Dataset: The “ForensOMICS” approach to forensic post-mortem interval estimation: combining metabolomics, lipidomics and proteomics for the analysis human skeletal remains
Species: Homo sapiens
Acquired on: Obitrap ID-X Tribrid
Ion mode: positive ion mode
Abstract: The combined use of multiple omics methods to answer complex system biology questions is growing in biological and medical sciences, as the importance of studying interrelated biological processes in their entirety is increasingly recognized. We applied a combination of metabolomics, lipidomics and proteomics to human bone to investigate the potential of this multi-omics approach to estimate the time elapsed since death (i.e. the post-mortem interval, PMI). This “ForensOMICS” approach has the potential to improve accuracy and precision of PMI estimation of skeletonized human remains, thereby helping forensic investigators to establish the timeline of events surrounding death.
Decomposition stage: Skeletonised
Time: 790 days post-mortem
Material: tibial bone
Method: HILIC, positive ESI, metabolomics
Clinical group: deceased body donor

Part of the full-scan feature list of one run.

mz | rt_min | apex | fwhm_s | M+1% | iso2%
148.359 | 1.93 | 1.8e5 | 6 | - | -
705.436 | 1.95 | 3.6e5 | 4 | 96 | -
309.226 | 1.95 | 3.3e5 | 4 | - | -
924.138 | 1.97 | 3.0e5 | 4 | - | -
639.974 | 1.97 | 2.6e5 | 2 | - | -
597.750 | 1.97 | 2.1e5 | 3 | - | -
661.958 | 1.97 | 1.9e5 | 4 | - | -
164.873 | 1.97 | 1.7e5 | 3 | - | -
485.355 | 1.97 | 1.6e5 | 4 | - | -
164.869 | 1.97 | 1.3e5 | 3 | - | -
155.865 | 1.97 | 1.1e5 | 3 | - | -
637.113 | 1.98 | 3.2e5 | 4 | - | -
834.510 | 1.98 | 1.8e5 | 4 | - | -
258.206 | 1.98 | 1.8e5 | 4 | - | -
170.372 | 1.98 | 1.7e5 | 3 | - | -
447.282 | 1.98 | 1.6e5 | 8 | - | -
170.376 | 1.98 | 1.5e5 | 3 | - | -
727.449 | 1.99 | 2.7e5 | 3 | - | -
629.970 | 1.99 | 2.3e5 | 2 | - | -
175.875 | 1.99 | 1.7e5 | 3 | - | -
569.403 | 1.99 | 1.6e5 | 3 | - | -
749.962 | 1.99 | 1.4e5 | 5 | - | -
170.497 | 1.99 | 1.3e5 | 3 | - | -
175.879 | 2.00 | 1.8e5 | 3 | - | -
227.164 | 2.00 | 1.6e5 | 7 | - | -
199.180 | 2.00 | 1.5e5 | 10 | - | -
965.585 | 2.01 | 3.4e5 | 7 | - | -
727.994 | 2.01 | 2.8e5 | 4 | - | -
680.481 | 2.01 | 2.1e5 | 3 | - | -
296.242 | 2.01 | 2.0e5 | 3 | - | -
290.232 | 2.01 | 2.0e5 | 4 | - | -
149.023 | 2.01 | 1.6e5 | 6 | - | -
181.508 | 2.01 | 1.5e5 | 3 | - | -
176.005 | 2.01 | 1.2e5 | 3 | - | -
181.383 | 2.02 | 1.5e5 | 3 | - | -
181.378 | 2.02 | 1.4e5 | 4 | - | -
374.290 | 2.03 | 1.3e5 | 7 | - | -
187.007 | 2.03 | 9.5e4 | 5 | - | -
728.496 | 2.04 | 3.1e5 | 3 | - | -
583.743 | 2.04 | 2.6e5 | 6 | - | -
452.357 | 2.04 | 2.5e5 | 4 | - | -
252.188 | 2.04 | 2.2e5 | 5 | - | -
186.882 | 2.04 | 2.2e5 | 3 | - | -
186.886 | 2.04 | 2.2e5 | 3 | - | -
192.385 | 2.04 | 2.1e5 | 3 | - | -
496.383 | 2.04 | 2.1e5 | 2 | - | -
513.700 | 2.06 | 2.6e5 | 3 | - | -
747.017 | 2.07 | 2.8e5 | 5 | - | -
564.359 | 2.08 | 1.6e5 | 5 | - | -
708.510 | 2.09 | 3.0e5 | 8 | - | -
453.368 | 2.09 | 2.8e5 | 5 | - | -
266.172 | 2.09 | 2.0e5 | 3 | - | -
556.404 | 2.10 | 2.7e5 | 3 | - | -
300.216 | 2.10 | 1.6e5 | 4 | - | -
602.095 | 2.11 | 3.3e5 | 5 | - | -
764.029 | 2.11 | 2.9e5 | 6 | - | -
548.049 | 2.12 | 2.8e5 | 7 | - | -
622.945 | 2.12 | 1.5e5 | 4 | - | -
601.417 | 2.13 | 2.7e5 | 3 | - | -
544.380 | 2.13 | 2.0e5 | 4 | 119 | -
250.143 | 2.13 | 1.9e5 | 4 | - | -
193.143 | 2.13 | 1.5e5 | 4 | - | -
616.092 | 2.14 | 3.0e5 | 3 | 154 | -
785.539 | 2.14 | 2.5e5 | 4 | - | -
807.553 | 2.14 | 2.1e5 | 4 | - | -
577.366 | 2.14 | 1.2e5 | 6 | - | -
100.236 | 2.14 | 9.6e4 | 4 | - | -
682.997 | 2.14 | 9.5e4 | 4 | - | -
630.766 | 2.15 | 3.5e5 | 2 | - | -
417.264 | 2.15 | 3.4e5 | 3 | 61 | -
237.169 | 2.15 | 3.3e5 | 5 | - | -
577.399 | 2.15 | 3.0e5 | 4 | - | -
938.153 | 2.15 | 2.8e5 | 6 | - | -
816.639 | 2.15 | 2.4e5 | 4 | - | -
911.627 | 2.15 | 2.2e5 | 5 | - | -
645.785 | 2.15 | 1.9e5 | 4 | 130 | -
606.751 | 2.15 | 1.7e5 | 5 | - | -
617.433 | 2.15 | 1.7e5 | 4 | - | -
102.626 | 2.15 | 1.4e5 | 4 | - | -
100.180 | 2.15 | 1.4e5 | 3 | - | -
100.182 | 2.15 | 1.3e5 | 3 | - | -
100.238 | 2.15 | 1.3e5 | 4 | - | -
993.749 | 2.15 | 1.2e5 | 4 | - | -
295.152 | 2.15 | 9.9e4 | 3 | - | -
592.073 | 2.16 | 2.3e5 | 3 | - | -
221.138 | 2.16 | 2.3e5 | 2 | - | -
103.075 | 2.16 | 9.5e4 | 5 | - | -
111.091 | 2.16 | 8.7e4 | 6 | - | -
198.148 | 2.17 | 3.1e5 | 3 | - | -
688.984 | 2.17 | 2.4e5 | 4 | - | -
664.513 | 2.17 | 2.3e5 | 2 | - | -
711.940 | 2.17 | 1.9e5 | 4 | - | -
215.125 | 2.17 | 1.9e5 | 5 | - | -
243.120 | 2.17 | 1.8e5 | 3 | - | -
574.065 | 2.17 | 1.4e5 | 3 | - | -
294.167 | 2.18 | 2.8e5 | 2 | - | -
330.237 | 2.18 | 2.2e5 | 3 | - | -
302.231 | 2.18 | 2.1e5 | 3 | - | -
268.174 | 2.18 | 2.1e5 | 4 | - | -
638.115 | 2.18 | 1.7e5 | 5 | - | -
933.640 | 2.18 | 1.4e5 | 5 | - | -
991.680 | 2.18 | 1.2e5 | 5 | - | -
281.195 | 2.18 | 7.9e4 | 3 | - | -
229.117 | 2.19 | 2.9e5 | 4 | - | -
283.151 | 2.19 | 1.0e5 | 5 | - | -
363.202 | 2.20 | 2.5e5 | 4 | - | -
636.480 | 2.20 | 1.8e5 | 3 | - | -
732.508 | 2.21 | 2.8e5 | 4 | 63 | -
710.996 | 2.21 | 1.6e5 | 5 | - | -
368.425 | 2.21 | 1.6e5 | 4 | - | -
270.314 | 2.21 | 1.5e5 | 5 | - | -
360.362 | 2.21 | 1.4e5 | 4 | - | -
329.004 | 2.21 | 1.3e5 | 16 | - | -
719.443 | 2.21 | 1.2e5 | 4 | 100 | -
253.164 | 2.21 | 1.1e5 | 3 | - | -
324.152 | 2.21 | 1.1e5 | 3 | - | -
618.090 | 2.21 | 1.1e5 | 6 | - | -
741.457 | 2.21 | 9.5e4 | 6 | - | -
283.105 | 2.21 | 7.3e4 | 4 | - | -
127.058 | 2.21 | 6.1e4 | 5 | - | -
681.807 | 2.22 | 2.2e5 | 6 | - | -
733.451 | 2.22 | 2.1e5 | 6 | - | -
558.415 | 2.22 | 1.7e5 | 2 | - | -
674.465 | 2.22 | 1.4e5 | 2 | 60 | -
555.351 | 2.22 | 1.3e5 | 4 | - | -
744.581 | 2.22 | 1.0e5 | 25 | - | -
312.361 | 2.22 | 9.9e4 | 4 | - | -
616.957 | 2.22 | 9.2e4 | 4 | - | -
773.615 | 2.22 | 7.9e4 | 6 | - | -
103.955 | 2.22 | 6.9e4 | 5 | - | -
342.372 | 2.23 | 3.3e5 | 4 | - | -
472.275 | 2.23 | 9.5e4 | 3 | - | -
314.170 | 2.23 | 8.6e4 | 6 | - | -
149.023 | 2.23 | 8.5e4 | 23 | - | -
603.750 | 2.23 | 7.8e4 | 4 | - | -
508.455 | 2.23 | 7.8e4 | 6 | - | -
428.248 | 2.23 | 6.5e4 | 4 | - | -
367.269 | 2.23 | 5.4e4 | 22 | - | -
139.987 | 2.23 | 5.0e4 | 9 | - | -
284.330 | 2.24 | 3.5e5 | 3 | - | -
977.164 | 2.24 | 1.8e5 | 6 | - | -
755.023 | 2.24 | 1.7e5 | 4 | - | -
245.135 | 2.24 | 1.2e5 | 4 | - | -
270.144 | 2.24 | 1.1e5 | 6 | - | -
603.082 | 2.24 | 7.6e4 | 6 | - | -
696.482 | 2.25 | 2.4e5 | 6 | - | -
257.099 | 2.25 | 2.4e5 | 4 | - | -
117.102 | 2.25 | 2.2e5 | 2 | - | -
741.958 | 2.25 | 7.6e4 | 6 | - | -
151.042 | 2.25 | 6.6e4 | 4 | - | -
776.534 | 2.25 | 1.6e5 | 6 | 82 | -
217.106 | 2.25 | 9.1e4 | 4 | - | -
718.493 | 2.25 | 8.2e4 | 4 | - | -
268.211 | 2.25 | 7.2e4 | 3 | - | -
286.310 | 2.26 | 1.7e5 | 3 | - | -
186.112 | 2.26 | 1.2e5 | 5 | - | -
201.109 | 2.26 | 8.9e4 | 5 | - | -
489.314 | 2.26 | 7.5e4 | 18 | - | -
719.497 | 2.26 | 6.9e4 | 5 | - | -
402.269 | 2.26 | 6.8e4 | 4 | - | -
346.276 | 2.26 | 6.0e4 | 22 | - | -
798.547 | 2.27 | 2.1e5 | 3 | 83 | -
580.428 | 2.27 | 1.7e5 | 5 | - | -
621.892 | 2.27 | 1.4e5 | 6 | - | -
327.007 | 2.27 | 1.2e5 | 27 | - | -
528.405 | 2.27 | 1.2e5 | 9 | - | -
777.477 | 2.27 | 1.0e5 | 4 | - | -
267.179 | 2.27 | 9.6e4 | 6 | - | -
349.182 | 2.27 | 9.2e4 | 4 | - | -
227.138 | 2.27 | 8.3e4 | 7 | - | -
312.325 | 2.27 | 7.7e4 | 3 | - | -
508.993 | 2.27 | 6.7e4 | 15 | - | -
429.216 | 2.27 | 6.6e4 | 3 | - | -
658.123 | 2.27 | 6.5e4 | 3 | - | -
467.301 | 2.27 | 6.3e4 | 5 | - | -
577.867 | 2.27 | 5.8e4 | 19 | - | -
446.295 | 2.28 | 5.9e4 | 5 | - | -
134.063 | 2.29 | 1.9e5 | 5 | - | -
740.507 | 2.29 | 1.3e5 | 7 | 56 | -
820.560 | 2.29 | 1.2e5 | 5 | - | -
687.139 | 2.29 | 1.1e5 | 9 | - | -
763.469 | 2.29 | 9.2e4 | 5 | 104 | -
553.052 | 2.29 | 8.4e4 | 2 | 98 | -
762.518 | 2.29 | 7.8e4 | 4 | - | -
185.091 | 2.29 | 7.1e4 | 6 | - | -
187.126 | 2.29 | 6.1e4 | 5 | - | -
258.278 | 2.30 | 3.5e5 | 3 | 19 | -
228.268 | 2.30 | 3.2e5 | 3 | 17 | -
229.190 | 2.30 | 5.6e4 | 6 | - | -
288.155 | 2.31 | 7.0e4 | 7 | - | -
183.112 | 2.31 | 5.4e4 | 6 | - | -
593.367 | 2.32 | 1.8e5 | 6 | 58 | -
215.102 | 2.32 | 1.3e5 | 4 | - | -
784.531 | 2.32 | 9.4e4 | 4 | - | -
567.726 | 2.32 | 8.2e4 | 5 | 107 | -
785.984 | 2.32 | 7.5e4 | 6 | - | -
305.156 | 2.32 | 6.1e4 | 13 | - | -
464.298 | 2.32 | 5.7e4 | 8 | - | -
523.668 | 2.32 | 5.4e4 | 8 | - | -
537.534 | 2.32 | 4.9e4 | 16 | - | -
725.833 | 2.33 | 1.1e5 | 6 | - | -
158.081 | 2.33 | 6.3e4 | 4 | - | -
842.573 | 2.33 | 6.2e4 | 4 | 88 | -
559.137 | 2.34 | 9.8e4 | 3 | - | -
558.887 | 2.34 | 9.8e4 | 6 | 109 | -
452.321 | 2.34 | 6.2e4 | 13 | - | -
232.117 | 2.34 | 6.1e4 | 3 | - | -
213.123 | 2.34 | 6.0e4 | 15 | - | -
296.182 | 2.34 | 5.2e4 | 6 | - | -
128.070 | 2.34 | 4.7e4 | 6 | - | -
290.247 | 2.35 | 2.4e5 | 4 | 16 | -
615.380 | 2.35 | 2.0e5 | 4 | 41 | -
274.200 | 2.35 | 2.0e5 | 6 | - | -
876.659 | 2.35 | 1.7e5 | 23 | - | -
785.484 | 2.35 | 1.6e5 | 3 | 37 | -
832.633 | 2.35 | 1.6e5 | 15 | 55 | -
570.144 | 2.35 | 1.3e5 | 7 | - | -
526.430 | 2.35 | 1.3e5 | 15 | - | -
519.041 | 2.35 | 1.3e5 | 5 | - | -
523.334 | 2.35 | 1.2e5 | 14 | - | -
256.190 | 2.35 | 1.1e5 | 5 | - | -
393.209 | 2.35 | 1.1e5 | 5 | - | -
582.402 | 2.35 | 9.9e4 | 3 | 58 | -
690.995 | 2.35 | 9.9e4 | 6 | - | -
572.932 | 2.35 | 9.5e4 | 5 | - | -
573.394 | 2.35 | 9.5e4 | 5 | - | -
612.503 | 2.35 | 9.2e4 | 16 | - | -
471.795 | 2.35 | 8.4e4 | 19 | - | -
921.688 | 2.35 | 8.2e4 | 6 | - | -
464.633 | 2.35 | 7.7e4 | 5 | - | -
295.126 | 2.35 | 7.6e4 | 2 | - | -
333.212 | 2.35 | 7.6e4 | 7 | - | -
274.273 | 2.35 | 6.8e4 | 10 | - | -
452.394 | 2.35 | 6.7e4 | 17 | - | -
797.997 | 2.35 | 6.7e4 | 15 | - | -
757.034 | 2.35 | 6.4e4 | 18 | - | -
663.452 | 2.35 | 6.2e4 | 19 | - | -
735.021 | 2.35 | 6.0e4 | 11 | - | -
309.226 | 2.35 | 5.9e4 | 17 | - | -
755.184 | 2.35 | 5.8e4 | 5 | - | -
220.205 | 2.35 | 5.7e4 | 2 | - | -
848.513 | 2.35 | 5.6e4 | 13 | - | -
436.399 | 2.35 | 5.4e4 | 17 | - | -
184.985 | 2.35 | 4.6e4 | 22 | - | -
273.144 | 2.36 | 1.3e5 | 4 | - | -
244.205 | 2.36 | 7.6e4 | 3 | - | -
597.078 | 2.36 | 5.3e4 | 5 | 76 | -
688.432 | 2.36 | 4.6e4 | 4 | - | -
793.063 | 2.37 | 7.4e4 | 13 | - | -
370.295 | 2.37 | 6.0e4 | 22 | - | -
754.181 | 2.38 | 3.4e5 | 6 | 82 | -
129.102 | 2.38 | 1.9e5 | 5 | - | -
569.894 | 2.38 | 1.7e5 | 6 | 55 | -
637.394 | 2.38 | 1.1e5 | 6 | 66 | -
459.488 | 2.38 | 8.7e4 | 2 | - | -
731.958 | 2.38 | 8.6e4 | 19 | - | -
731.166 | 2.38 | 6.5e4 | 6 | - | -
479.308 | 2.38 | 6.4e4 | 18 | - | -
371.227 | 2.38 | 6.3e4 | 15 | - | -
555.854 | 2.38 | 5.9e4 | 19 | - | -
965.716 | 2.38 | 5.4e4 | 16 | - | -
685.564 | 2.38 | 4.6e4 | 14 | - | -
729.828 | 2.39 | 2.6e5 | 6 | 120 | -
768.523 | 2.39 | 2.2e5 | 5 | 95 | -
229.154 | 2.39 | 8.6e4 | 7 | - | -
514.389 | 2.39 | 5.7e4 | 13 | - | -
540.446 | 2.39 | 4.6e4 | 15 | - | -
581.151 | 2.40 | 1.6e5 | 5 | - | -
807.997 | 2.40 | 6.7e4 | 5 | 66 | -
372.347 | 2.40 | 5.9e4 | 2 | - | -
170.117 | 2.41 | 1.2e5 | 5 | - | -
580.900 | 2.41 | 1.1e5 | 6 | 80 | -
759.179 | 2.41 | 8.8e4 | 5 | - | -
563.137 | 2.41 | 6.8e4 | 6 | - | -
656.386 | 2.42 | 1.2e5 | 5 | - | -
562.886 | 2.42 | 6.8e4 | 5 | - | -
320.294 | 2.42 | 6.3e4 | 4 | - | -
210.110 | 2.42 | 4.7e4 | 3 | - | -
443.232 | 2.43 | 2.6e5 | 4 | 23 | -
744.503 | 2.43 | 2.0e5 | 4 | 102 | -
602.441 | 2.43 | 1.6e5 | 19 | - | -
592.157 | 2.43 | 1.5e5 | 5 | - | -
783.198 | 2.43 | 1.4e5 | 5 | 137 | -
340.196 | 2.43 | 1.2e5 | 5 | - | -
591.907 | 2.43 | 1.2e5 | 3 | - | -
797.873 | 2.43 | 1.1e5 | 3 | 78 | -
602.913 | 2.43 | 9.8e4 | 6 | 71 | -
829.509 | 2.43 | 9.6e4 | 8 | 118 | -
603.164 | 2.43 | 9.6e4 | 5 | - | -
797.496 | 2.43 | 8.7e4 | 16 | - | -
659.408 | 2.43 | 8.7e4 | 5 | 46 | -
631.412 | 2.43 | 8.3e4 | 9 | - | -
573.893 | 2.43 | 8.1e4 | 5 | - | -
784.201 | 2.43 | 7.7e4 | 6 | - | -
552.131 | 2.43 | 7.0e4 | 6 | - | -
553.019 | 2.43 | 5.6e4 | 7 | - | -
779.047 | 2.43 | 5.4e4 | 9 | - | -
841.521 | 2.43 | 5.4e4 | 8 | - | -
881.114 | 2.43 | 5.2e4 | 8 | - | -
551.879 | 2.43 | 5.0e4 | 6 | - | -
585.400 | 2.43 | 4.8e4 | 3 | - | -
812.883 | 2.43 | 4.6e4 | 5 | - | -
574.143 | 2.44 | 7.1e4 | 6 | - | -
759.513 | 2.45 | 8.9e4 | 6 | 91 | -
127.050 | 2.45 | 8.4e4 | 7 | - | -
574.027 | 2.45 | 6.4e4 | 5 | - | -
614.170 | 2.45 | 4.6e4 | 3 | - | -
324.201 | 2.46 | 1.4e5 | 4 | - | -
721.505 | 2.46 | 9.0e4 | 19 | 65 | -
585.150 | 2.46 | 7.4e4 | 5 | - | -
851.521 | 2.46 | 7.2e4 | 6 | 123 | -
689.425 | 2.46 | 5.7e4 | 5 | 103 | -
614.421 | 2.46 | 4.9e4 | 3 | - | -
813.216 | 2.46 | 4.6e4 | 5 | - | -
209.138 | 2.47 | 3.4e5 | 7 | 12 | -
550.418 | 2.47 | 1.5e5 | 28 | - | -
172.096 | 2.47 | 1.2e5 | 6 | - | -
231.120 | 2.47 | 9.5e4 | 5 | - | -
254.195 | 2.47 | 8.8e4 | 6 | - | -
308.221 | 2.47 | 8.1e4 | 2 | - | -
873.534 | 2.47 | 7.8e4 | 4 | 91 | -
653.927 | 2.47 | 6.8e4 | 10 | - | -
667.914 | 2.47 | 6.0e4 | 6 | - | -
812.550 | 2.47 | 5.7e4 | 5 | - | -
481.298 | 2.47 | 5.5e4 | 4 | - | -
631.914 | 2.47 | 5.5e4 | 6 | - | -
837.088 | 2.47 | 5.4e4 | 14 | - | -
625.178 | 2.47 | 4.6e4 | 5 | - | -
588.368 | 2.48 | 1.0e5 | 4 | 96 | -
788.864 | 2.48 | 5.6e4 | 5 | - | -
238.118 | 2.48 | 4.9e4 | 6 | - | -
611.052 | 2.49 | 4.6e4 | 7 | - | -
653.424 | 2.49 | 9.0e4 | 10 | - | -
186.221 | 2.49 | 7.0e4 | 6 | - | -
521.334 | 2.49 | 6.6e4 | 17 | - | -
711.438 | 2.50 | 8.5e4 | 3 | 66 | -
603.043 | 2.50 | 7.7e4 | 5 | 156 | -
582.036 | 2.50 | 6.7e4 | 13 | - | -
464.299 | 2.50 | 4.7e4 | 3 | - | -
675.438 | 2.51 | 1.3e5 | 8 | 63 | -
617.718 | 2.51 | 7.6e4 | 5 | 125 | -
127.086 | 2.51 | 6.8e4 | 21 | - | -
525.324 | 2.51 | 5.7e4 | 5 | - | -
896.049 | 2.51 | 5.4e4 | 5 | - | -
685.801 | 2.51 | 5.1e4 | 3 | - | -
553.019 | 2.51 | 4.8e4 | 6 | - | -
733.451 | 2.52 | 8.0e4 | 4 | 87 | -
632.393 | 2.52 | 7.0e4 | 5 | 126 | -
647.069 | 2.52 | 6.8e4 | 4 | 137 | -
596.376 | 2.52 | 6.1e4 | 12 | 69 | -
188.070 | 2.52 | 5.9e4 | 5 | - | -
288.120 | 2.52 | 4.8e4 | 6 | - | -
243.120 | 2.53 | 1.5e5 | 3 | - | -
238.164 | 2.53 | 1.5e5 | 3 | - | -
656.529 | 2.53 | 9.3e4 | 6 | - | -
709.513 | 2.53 | 6.9e4 | 18 | - | -
939.573 | 2.53 | 6.4e4 | 3 | - | -
711.468 | 2.53 | 6.2e4 | 7 | - | -
251.185 | 2.53 | 5.9e4 | 19 | - | -
187.126 | 2.53 | 5.0e4 | 11 | - | -
755.965 | 2.54 | 7.1e4 | 3 | - | -
569.349 | 2.54 | 5.5e4 | 3 | - | -
173.460 | 2.55 | 1.9e5 | 10 | - | -
312.201 | 2.55 | 1.6e5 | 3 | - | -
697.953 | 2.55 | 1.2e5 | 6 | 49 | -
253.164 | 2.55 | 1.1e5 | 5 | - | -
552.482 | 2.55 | 9.9e4 | 21 | - | -
777.476 | 2.55 | 8.3e4 | 3 | - | -
661.745 | 2.55 | 7.4e4 | 3 | - | -
298.222 | 2.55 | 6.2e4 | 3 | - | -
408.368 | 2.55 | 5.9e4 | 14 | - | -
662.413 | 2.55 | 5.5e4 | 3 | - | -
464.430 | 2.55 | 5.3e4 | 14 | - | -
384.295 | 2.55 | 4.9e4 | 7 | - | -
842.023 | 2.55 | 4.9e4 | 11 | - | -
719.464 | 2.56 | 2.2e5 | 5 | 80 | -
356.181 | 2.56 | 1.0e5 | 4 | - | -
700.555 | 2.56 | 8.2e4 | 17 | - | -
553.680 | 2.56 | 7.3e4 | 2 | - | -
443.286 | 2.56 | 6.1e4 | 3 | - | -
676.419 | 2.56 | 5.0e4 | 2 | 134 | -
763.490 | 2.57 | 2.6e5 | 3 | 64 | -
741.477 | 2.57 | 2.6e5 | 4 | 62 | -
272.185 | 2.57 | 8.2e4 | 3 | - | -
279.131 | 2.57 | 6.8e4 | 3 | - | -
298.185 | 2.57 | 6.7e4 | 4 | - | -
496.420 | 2.57 | 6.5e4 | 17 | - | -
735.021 | 2.57 | 4.8e4 | 3 | - | -
257.149 | 2.58 | 2.5e5 | 3 | - | -
785.503 | 2.58 | 1.9e5 | 4 | 85 | -
807.515 | 2.58 | 1.9e5 | 3 | 58 | -
231.097 | 2.58 | 1.4e5 | 3 | - | -
309.086 | 2.58 | 1.1e5 | 2 | - | -
830.031 | 2.58 | 1.1e5 | 3 | - | -
288.180 | 2.58 | 9.9e4 | 3 | - | -
302.206 | 2.58 | 9.3e4 | 5 | - | -
851.542 | 2.58 | 8.1e4 | 2 | - | -
330.165 | 2.58 | 7.8e4 | 5 | - | -
252.122 | 2.58 | 7.5e4 | 3 | - | -
691.430 | 2.58 | 6.1e4 | 3 | - | -
